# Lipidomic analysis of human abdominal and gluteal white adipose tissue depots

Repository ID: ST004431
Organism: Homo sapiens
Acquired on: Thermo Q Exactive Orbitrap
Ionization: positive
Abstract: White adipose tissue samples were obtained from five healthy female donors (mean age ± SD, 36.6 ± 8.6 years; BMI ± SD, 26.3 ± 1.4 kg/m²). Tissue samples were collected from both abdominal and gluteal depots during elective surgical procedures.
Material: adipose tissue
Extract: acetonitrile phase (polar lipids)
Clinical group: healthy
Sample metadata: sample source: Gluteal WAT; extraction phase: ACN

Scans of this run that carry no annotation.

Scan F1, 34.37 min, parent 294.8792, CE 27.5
m/z 164.9208: 1000, 286.9489: 99, 244.9022: 71, 226.8914: 64, 96.9223: 44, 90.9773: 32, 277.2169: 29, 137.0600: 27, 57.0707: 24, 81.0705: 20

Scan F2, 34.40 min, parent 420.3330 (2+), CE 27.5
m/z 135.1171: 1000, 195.1231: 914, 65.9828: 495, 191.1799: 416, 89.0605: 325, 95.0861: 242, 318.8461: 238, 90.9773: 234, 133.0863: 225, 83.0862: 195

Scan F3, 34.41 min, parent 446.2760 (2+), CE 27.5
m/z 229.1439: 1000, 147.0654: 710, 66.1741: 697, 66.1762: 680, 211.1333: 674, 129.0551: 555, 201.1126: 534, 183.1023: 441, 429.2493: 375, 83.0862: 355

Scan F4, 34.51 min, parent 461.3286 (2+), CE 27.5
m/z 89.0604: 1000, 133.0862: 823, 135.1172: 812, 66.2141: 555, 107.0861: 294, 80.9486: 264, 66.2122: 247, 121.1015: 232, 191.1798: 224, 177.1124: 206

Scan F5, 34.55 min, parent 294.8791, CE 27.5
m/z 164.9209: 1000, 286.9485: 96, 226.8913: 83, 244.9021: 78, 96.9224: 51, 90.9774: 35, 277.2173: 32, 59.0500: 27, 137.0602: 26, 137.0965: 20

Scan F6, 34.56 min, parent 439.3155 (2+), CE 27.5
m/z 89.0604: 1000, 65.9389: 897, 133.0863: 886, 135.1171: 753, 371.1640: 501, 96.9650: 289, 81.0706: 286, 177.1128: 267, 191.1800: 260, 149.1178: 205

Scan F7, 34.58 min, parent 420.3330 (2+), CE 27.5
m/z 135.1172: 1000, 195.1231: 771, 191.1799: 405, 65.9842: 375, 89.0605: 308, 90.9773: 261, 133.0862: 261, 294.8796: 236, 121.1016: 212, 151.0969: 202

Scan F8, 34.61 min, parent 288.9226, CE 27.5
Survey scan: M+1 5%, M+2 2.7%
m/z 90.9773: 1000, 220.9350: 113, 96.9632: 23

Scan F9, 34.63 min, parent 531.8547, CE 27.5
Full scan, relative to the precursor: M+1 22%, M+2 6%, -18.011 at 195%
m/z 96.9631: 1000, 96.9662: 467, 372.7970: 375, 358.4377: 348, 85.0653: 346, 197.0324: 333, 89.0603: 317, 147.8216: 317, 227.1440: 317, 78.0421: 303

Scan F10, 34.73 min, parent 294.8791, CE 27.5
m/z 164.9209: 1000, 286.9490: 115, 244.9020: 93, 96.9224: 72, 96.9653: 57, 226.8915: 57, 277.2168: 34, 137.0602: 30, 96.9618: 28, 83.0862: 26

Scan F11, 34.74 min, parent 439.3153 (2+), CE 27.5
m/z 133.0862: 1000, 89.0604: 877, 135.1171: 842, 66.3610: 657, 371.1630: 552, 81.0706: 409, 149.1175: 272, 83.0862: 242, 66.3694: 235, 107.0863: 219

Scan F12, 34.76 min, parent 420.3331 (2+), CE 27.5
m/z 195.1231: 1000, 135.1171: 947, 191.1798: 426, 65.9839: 388, 133.0863: 325, 89.0603: 297, 90.9773: 254, 95.0863: 249, 294.8786: 240, 83.0863: 202

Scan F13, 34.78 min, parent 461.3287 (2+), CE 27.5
m/z 89.0603: 1000, 133.0864: 979, 135.1172: 804, 66.3598: 359, 66.3623: 268, 191.1805: 255, 66.3691: 247, 177.1124: 229, 66.3677: 227, 96.9649: 219

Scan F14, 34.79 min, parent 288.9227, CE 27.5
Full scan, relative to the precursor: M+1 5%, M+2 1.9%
m/z 90.9773: 1000, 220.9350: 118, 96.9639: 12

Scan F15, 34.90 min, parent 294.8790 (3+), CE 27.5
m/z 164.9209: 1000, 286.9491: 138, 244.9021: 96, 65.8154: 83, 226.8914: 72, 277.2165: 59, 96.9224: 57, 90.9774: 40, 96.9630: 39, 65.8174: 29

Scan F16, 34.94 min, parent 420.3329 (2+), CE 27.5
m/z 135.1171: 1000, 195.1231: 928, 191.1797: 474, 133.0860: 323, 89.0604: 314, 65.9833: 238, 121.1015: 212, 95.0861: 196, 65.9813: 185, 151.0968: 182

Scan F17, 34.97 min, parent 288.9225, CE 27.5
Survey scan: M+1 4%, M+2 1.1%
m/z 90.9773: 1000, 220.9350: 129, 280.9931: 12, 96.9634: 10

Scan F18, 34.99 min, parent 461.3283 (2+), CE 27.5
m/z 89.0605: 1000, 133.0864: 961, 135.1171: 794, 66.0117: 717, 177.1124: 307, 96.9625: 259, 66.0136: 211, 96.9658: 189, 149.1177: 159, 119.0863: 154

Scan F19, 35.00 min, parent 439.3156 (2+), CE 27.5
m/z 65.7635: 1000, 89.0604: 797, 133.0862: 765, 371.1638: 624, 135.1173: 538, 96.9625: 297, 81.0705: 273, 149.1174: 204, 83.0862: 197, 191.1797: 195
